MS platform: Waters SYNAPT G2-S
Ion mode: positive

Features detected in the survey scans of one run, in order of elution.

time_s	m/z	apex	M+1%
78	169.098	6.5e2	-
78	197.129	4.4e2	-
79	326.072	3.1e3	-
79	226.069	2.4e3	-
79	311.135	1.3e3	-
79	206.118	1.1e3	-
79	266.087	7.3e2	-
79	339.068	6.6e2	-
79	327.072	4.4e2	-
80	295.128	8.1e3	-
80	162.055	7.0e3	13
80	119.049	6.6e3	-
80	180.066	6.4e3	-
80	198.076	4.6e3	-
80	195.076	3.1e3	-
80	316.139	2.1e3	-
80	449.119	1.5e3	-
80	325.141	1.3e3	-
80	188.092	1.3e3	-
80	341.046	1.1e3	-
80	357.177	1.0e3	-
80	514.737	6.5e2	-
80	270.145	5.4e2	-
81	174.149	5.3e3	-
81	132.012	4.2e3	-
81	226.119	4.1e3	-
81	269.095	3.3e3	-
81	145.050	2.3e3	-
81	272.124	2.2e3	-
81	299.120	1.4e3	-
81	147.045	1.2e3	-
81	252.089	8.4e2	-
81	258.111	8.1e2	-
81	197.080	8.0e2	-
81	225.086	7.1e2	-
81	281.113	5.5e2	-
81	310.140	4.7e2	-
83	210.076	6.6e3	-
83	584.266	6.0e3	31
83	282.145	5.1e3	-
83	238.118	4.1e3	-
83	167.081	3.9e3	-
83	211.107	3.7e3	-
83	251.102	3.6e3	-
83	175.107	3.3e3	-
83	198.113	3.0e3	-
83	310.176	2.7e3	-
83	201.073	2.4e3	-
83	286.176	2.1e3	-
83	130.086	1.9e3	-
83	280.165	1.5e3	-
83	171.113	1.5e3	-
83	123.056	1.3e3	-
83	177.055	1.3e3	-
83	363.166	1.0e3	-
83	181.063	9.5e2	-
84	511.250	7.7e3	-
84	136.062	6.6e3	-
84	196.097	6.1e3	-
84	225.124	4.5e3	-
84	141.055	2.4e3	-
84	238.070	2.3e3	-
84	138.055	1.5e3	-
84	278.067	1.5e3	-
84	168.102	1.4e3	-
84	319.096	1.3e3	-
84	125.071	1.2e3	-
84	270.095	1.2e3	-
84	206.081	1.1e3	-
84	192.066	9.5e2	-
84	231.080	9.4e2	-
84	240.123	9.2e2	-
84	169.061	8.0e2	-
85	255.145	7.1e3	-
85	598.283	6.8e3	-
85	265.122	6.2e3	17
85	123.044	5.4e3	-
85	163.087	4.2e3	-
85	230.102	4.2e3	-
85	268.165	3.7e3	-
85	170.081	3.0e3	-
85	136.040	2.9e3	-
85	162.022	2.9e3	-
85	272.112	2.8e3	-
85	249.090	1.6e3	-
85	198.124	1.4e3	-
85	156.079	1.1e3	-
85	375.179	1.0e3	-
85	174.058	9.0e2	-
85	241.130	8.5e2	-
85	258.097	8.0e2	-
85	179.081	6.4e2	-
85	186.076	5.8e2	-
86	181.097	8.1e3	-
86	194.067	8.1e3	-
86	414.106	8.0e3	-
86	150.058	6.5e3	-
86	212.091	5.3e3	-
86	553.261	4.6e3	-
86	211.110	3.2e3	-
86	215.139	3.1e3	-
86	247.108	3.0e3	-
86	257.113	2.5e3	-
86	336.119	1.6e3	-
86	193.098	1.6e3	-
86	269.113	1.2e3	-
86	328.152	1.1e3	-
86	125.023	8.5e2	-
87	160.042	7.3e3	-
87	285.144	7.2e3	-
87	189.124	6.8e3	-
87	343.161	6.7e3	-
87	171.065	6.5e3	-
87	221.048	6.3e3	-
87	311.074	6.2e3	-
87	207.048	5.7e3	-
87	122.060	5.5e3	-
87	290.150	5.4e3	26
87	182.081	4.9e3	-
87	459.198	3.4e3	-
87	188.035	2.7e3	-
87	245.097	2.5e3	-
87	273.145	1.5e3	-
87	261.089	1.5e3	-
87	191.082	1.5e3	-
87	332.171	1.4e3	-
87	111.044	1.3e3	-
87	232.154	8.7e2	-
88	125.060	7.8e3	-
88	292.117	6.3e3	-
88	156.102	5.8e3	-
88	244.118	5.6e3	-
88	244.061	4.6e3	-
88	311.160	4.1e3	-
88	204.068	4.0e3	-
88	178.086	3.8e3	-
88	140.071	3.0e3	-
88	264.123	2.6e3	-
88	224.092	2.0e3	-
88	200.092	1.9e3	-
88	214.108	1.8e3	-
88	322.176	1.7e3	-
88	114.067	1.6e3	-
88	312.155	1.6e3	-
88	182.118	1.3e3	-
88	275.071	1.2e3	-
88	132.080	1.0e3	-
88	222.111	7.4e2	-
88	358.112	4.7e2	-
89	334.185	5.7e3	-
89	375.223	4.5e3	-
89	194.118	4.4e3	-
89	361.176	4.1e3	-
89	209.092	4.1e3	-
89	323.160	4.0e3	-
89	190.087	3.3e3	-
89	256.117	3.2e3	-
89	164.071	3.0e3	-
89	139.039	2.1e3	-
89	282.097	1.5e3	-
89	273.110	1.4e3	-
89	241.119	1.3e3	-
89	257.059	1.0e3	-
89	324.192	5.8e2	-
90	340.186	4.9e3	-
90	136.076	4.8e3	-
90	124.076	4.5e3	-
90	200.128	4.4e3	-
90	313.139	4.0e3	-
90	183.066	3.9e3	-
90	309.143	3.6e3	-
90	126.055	3.6e3	-
90	112.076	3.6e3	-
90	268.166	2.9e3	-
90	159.029	2.4e3	-
90	257.149	2.3e3	-
90	138.092	2.1e3	-
90	176.071	1.9e3	-
90	294.181	1.8e3	-
90	113.060	1.7e3	-
90	353.137	1.7e3	-
90	292.084	1.3e3	-
90	298.175	1.1e3	-
90	286.128	9.7e2	-
90	179.118	7.2e2	-
91	268.118	7.8e3	-
91	283.129	5.8e3	-
91	304.165	4.8e3	-
91	170.081	4.4e3	-
91	301.139	3.6e3	-
91	183.077	3.2e3	-
91	272.125	2.6e3	-
91	199.144	2.5e3	-
91	315.137	2.4e3	-
91	249.125	2.4e3	-
91	239.139	2.2e3	-
91	326.171	1.8e3	-
91	268.082	1.5e3	-
91	240.086	1.3e3	-
91	334.140	1.2e3	-
91	232.117	1.1e3	-
91	330.166	1.0e3	-
91	139.087	9.0e2	-
91	303.156	7.1e2	-
92	336.155	8.1e3	-
92	227.139	7.4e3	-
92	198.113	6.0e3	-
92	231.068	5.4e3	-
92	332.133	5.3e3	-
92	248.096	5.3e3	-
92	167.082	5.0e3	-
92	296.161	3.8e3	-
92	295.127	3.8e3	-
92	295.165	3.3e3	-
92	154.087	3.0e3	-
92	216.087	2.7e3	-
92	180.102	2.6e3	-
92	207.113	2.4e3	-
92	282.181	2.3e3	-
92	153.055	2.0e3	-
92	312.106	1.9e3	-
92	165.102	1.6e3	-
92	307.129	1.5e3	-
92	194.081	1.3e3	-
92	135.044	1.2e3	-
92	324.156	1.1e3	-
92	233.128	7.0e2	-
92	133.065	6.3e2	-
93	327.069	5.0e3	-
93	152.107	3.9e3	-
93	165.054	3.9e3	-
93	151.087	3.5e3	-
93	292.165	2.0e3	-
93	107.050	1.8e3	-
93	250.072	7.6e2	-
93	398.143	7.6e2	-
94	263.140	2.7e3	-
94	315.155	1.9e3	-
94	174.091	1.5e3	-
94	399.159	1.3e3	-
94	234.079	1.2e3	-
95	299.160	7.6e3	-
95	245.150	7.2e3	-
95	140.107	6.0e3	-
95	224.128	3.4e3	-
95	195.113	2.9e3	-
95	176.107	2.2e3	-
95	333.148	2.1e3	-
95	302.160	2.0e3	-
95	349.139	1.9e3	-
95	155.107	1.9e3	-
95	173.082	1.8e3	-
95	151.076	1.4e3	-
95	192.065	1.2e3	-
95	308.197	1.0e3	-
95	222.113	1.0e3	-
95	321.145	1.0e3	-
96	174.058	7.4e3	-
96	269.149	7.2e3	-
96	277.155	3.3e3	-
96	306.144	3.1e3	-
96	186.113	2.9e3	-
96	240.135	2.6e3	-
96	339.156	1.6e3	-
96	193.133	1.4e3	-
96	195.065	1.2e3	-
96	341.171	1.2e3	-
96	181.049	9.2e2	-
96	351.155	7.1e2	-
97	190.086	7.2e3	-
97	132.102	5.4e3	-
97	255.134	5.1e3	-
97	206.118	4.9e3	-
97	286.140	4.7e3	-
97	261.145	4.6e3	-
97	205.097	4.4e3	-
97	198.124	3.6e3	-
97	310.176	3.2e3	-
97	197.092	2.9e3	-
97	118.066	2.5e3	-
97	237.124	2.4e3	-
97	223.144	2.2e3	-
97	164.037	2.0e3	-
97	250.144	2.0e3	-
97	164.107	2.0e3	-
97	329.170	1.8e3	-
97	268.130	1.5e3	-
97	341.133	1.2e3	-
97	183.101	1.0e3	-
97	231.112	9.9e2	-
97	181.134	7.9e2	-
97	280.118	7.6e2	-
97	266.138	7.2e2	-
99	313.139	5.0e3	-
99	151.039	4.7e3	-
99	207.065	4.3e3	-
99	236.092	4.1e3	-
99	130.050	4.0e3	-
99	258.079	2.8e3	-
99	318.166	2.8e3	-
99	277.118	1.9e3	-
99	203.082	1.9e3	-
99	307.166	1.7e3	-
99	252.085	1.3e3	-
99	147.079	1.3e3	-
99	132.081	1.2e3	-
99	218.083	9.4e2	-
99	255.085	8.1e2	-
99	246.077	7.5e2	-
99	426.175	5.9e2	-
100	357.212	4.6e3	-
100	155.071	4.6e3	-
100	239.140	4.3e3	-
100	348.069	4.3e3	-
100	276.181	4.2e3	-
100	198.076	3.4e3	-
100	219.114	3.0e3	-
100	133.086	2.9e3	-
100	134.061	2.8e3	-
100	177.112	2.0e3	-
100	247.108	1.8e3	-
100	263.102	1.1e3	-
100	314.159	1.1e3	-
100	217.097	1.0e3	-
100	289.121	9.2e2	-
100	355.099	8.9e2	-
100	325.175	7.6e2	-
100	309.181	7.6e2	-
100	322.130	6.6e2	-
100	337.138	6.3e2	-
100	286.175	5.0e2	-
101	235.108	7.5e3	-
101	209.128	6.8e3	-
101	265.119	6.2e3	-
101	196.097	5.5e3	-
101	402.176	4.9e3	-
101	338.135	4.2e3	-
101	152.071	3.1e3	-
101	254.150	2.9e3	-
101	210.075	2.8e3	-
101	110.061	2.7e3	-
101	168.102	2.0e3	-
101	191.117	1.7e3	-
101	273.076	1.5e3	-
101	179.082	1.4e3	-
101	374.144	1.0e3	-
101	179.118	6.7e2	-
101	148.040	6.4e2	-
102	623.123	6.4e3	30
102	401.176	6.2e3	-
102	245.160	5.2e3	-
102	183.113	2.2e3	-
102	284.147	2.1e3	-
102	310.212	1.5e3	-
102	155.118	1.3e3	-
102	339.068	1.0e3	-
103	154.086	7.1e3	-
103	283.111	2.9e3	-
103	270.144	2.0e3	-
103	220.062	1.7e3	-
104	159.029	8.2e3	-
104	295.129	7.8e3	-
104	208.060	7.4e3	-
104	231.170	6.4e3	-
104	214.144	6.0e3	-
104	343.148	5.8e3	-
104	401.238	5.5e3	-
104	166.086	4.4e3	-
104	133.086	4.3e3	-
104	223.096	4.3e3	-
104	241.106	3.7e3	-
104	181.086	3.5e3	-
104	423.220	2.1e3	-
104	167.070	1.8e3	-
104	297.181	1.3e3	-
104	285.146	1.1e3	-
104	212.128	1.0e3	-
104	278.102	1.0e3	-
104	344.206	9.8e2	-
104	258.134	8.7e2	-
105	120.081	5.3e3	-
105	223.108	5.3e3	-
105	272.094	4.9e3	-
105	259.074	3.5e3	-
105	164.036	2.5e3	-
105	121.065	1.9e3	-
105	317.119	1.8e3	-
105	241.107	1.3e3	-
105	209.081	1.2e3	-
105	223.059	1.0e3	-
105	139.076	9.9e2	-
105	100.076	8.6e2	-
105	258.112	8.0e2	-
105	165.138	6.4e2	-
105	292.119	5.9e2	-
105	240.087	5.8e2	-
106	146.060	6.9e3	-
106	118.065	5.8e3	-
106	164.071	4.6e3	-
106	202.107	4.1e3	-
